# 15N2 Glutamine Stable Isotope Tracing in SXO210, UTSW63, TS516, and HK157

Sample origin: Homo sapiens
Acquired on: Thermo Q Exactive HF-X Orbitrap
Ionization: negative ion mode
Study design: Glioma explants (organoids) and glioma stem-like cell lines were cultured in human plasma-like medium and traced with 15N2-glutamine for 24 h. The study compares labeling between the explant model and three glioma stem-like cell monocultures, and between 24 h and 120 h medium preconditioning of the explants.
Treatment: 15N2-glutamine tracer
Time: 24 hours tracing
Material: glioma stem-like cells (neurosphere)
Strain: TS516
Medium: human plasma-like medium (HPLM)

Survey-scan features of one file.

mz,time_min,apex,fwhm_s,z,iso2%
226.002,6.77,5.5e4,10,-,-
141.047,6.79,1.8e5,8,-,-
381.010,6.79,6.7e4,20,-,-
201.025,6.81,8.2e5,23,1,13
154.947,6.81,2.7e5,85,-,-
124.991,6.81,2.0e5,7,-,-
220.119,6.81,1.6e5,8,-,-
305.023,6.81,1.4e5,19,-,-
345.015,6.81,1.0e5,55,-,-
278.986,6.81,1.0e5,25,-,-
376.963,6.81,7.9e4,23,-,-
320.997,6.81,7.7e4,23,-,-
183.027,6.81,7.0e4,8,-,-
622.915,6.81,3.9e4,9,-,-
360.989,6.83,1.2e5,54,-,-
232.979,6.83,9.5e4,58,-,-
122.022,6.83,8.7e4,40,-,-
387.026,6.83,5.9e4,17,-,-
403.000,6.83,5.4e4,19,-,-
276.943,6.83,4.7e4,26,-,-
228.049,6.83,4.2e4,5,-,-
185.994,6.85,5.8e5,248,-,-
128.010,6.85,4.8e5,39,-,-
102.019,6.85,4.7e5,3,-,-
140.986,6.85,1.8e5,14,-,-
141.048,6.85,1.5e5,9,-,-
119.059,6.85,5.2e4,7,-,-
231.023,6.85,4.5e4,7,-,-
72.993,6.87,6.7e5,14,-,-
173.957,6.87,1.2e5,61,-,-
141.020,6.87,9.0e4,23,-,-
157.036,6.87,7.1e4,7,-,-
344.072,6.87,4.2e4,7,-,-
262.069,6.89,3.7e5,9,1,-
284.051,6.89,1.4e5,8,1,-
137.035,6.89,1.3e5,7,-,-
278.043,6.89,1.2e5,9,1,-
203.023,6.89,8.6e4,12,-,-
360.130,6.89,5.5e4,9,-,-
176.056,6.89,5.0e4,14,-,-
360.047,6.89,4.7e4,8,-,-
366.054,6.89,4.6e4,7,-,-
163.040,6.89,4.5e4,9,-,-
202.048,6.91,2.5e5,9,-,-
186.997,6.91,1.9e5,7,-,-
218.022,6.91,1.4e5,9,-,-
300.025,6.91,1.3e5,8,-,-
184.022,6.91,1.1e5,7,-,-
382.028,6.91,1.0e5,8,-,-
282.083,6.91,7.5e4,6,-,-
124.001,6.91,5.6e4,5,-,-
238.025,6.91,5.2e4,11,-,-
448.057,6.91,4.3e4,8,-,-
159.978,6.91,4.0e4,6,-,-
464.031,6.93,5.6e4,9,-,-
169.031,6.93,5.3e4,8,-,-
265.044,6.95,7.1e4,9,-,-
181.009,6.97,2.8e5,22,-,-
174.954,6.97,7.0e4,61,-,-
170.997,6.99,5.2e5,7,-,-
220.887,6.99,1.1e5,42,-,-
320.913,6.99,6.3e4,30,-,-
75.009,7.01,2.6e5,28,-,-
204.970,7.01,1.5e5,33,-,-
141.047,7.01,1.3e5,11,-,-
286.916,7.01,8.6e4,23,-,-
204.913,7.01,8.1e4,29,-,-
368.919,7.01,7.5e4,16,-,-
142.996,7.01,4.2e4,105,-,-
105.019,7.03,5.1e4,8,-,-
99.006,7.05,3.3e5,76,-,-
162.940,7.05,9.8e4,19,-,-
87.045,7.07,4.0e5,5,-,-
228.018,7.09,2.3e5,11,-,-
192.087,7.11,7.7e4,8,-,-
102.056,7.13,7.3e5,8,-,-
116.972,7.13,4.4e5,25,-,-
196.074,7.13,4.1e5,6,-,-
234.998,7.13,1.5e5,6,-,-
210.954,7.13,1.2e5,6,-,-
174.977,7.13,1.1e5,6,-,-
141.020,7.13,8.3e4,13,-,-
237.973,7.13,6.0e4,5,-,-
230.032,7.17,9.4e4,37,-,-
171.066,7.17,4.5e4,28,-,-
169.031,7.18,5.6e4,12,-,-
78.959,7.20,4.8e5,6,-,-
278.077,7.20,4.6e5,8,1,-
398.036,7.20,1.3e5,8,-,-
132.030,7.20,9.2e4,7,-,-
358.018,7.20,8.5e4,9,-,-
373.992,7.20,8.3e4,9,-,-
376.054,7.20,7.9e4,7,-,-
274.052,7.20,7.8e4,8,-,-
415.138,7.20,7.6e4,6,-,-
307.084,7.20,6.0e4,22,-,-
414.010,7.20,5.8e4,8,-,-
431.111,7.20,5.6e4,6,-,-
215.092,7.20,5.0e4,7,-,-
212.075,7.20,4.7e4,21,-,-
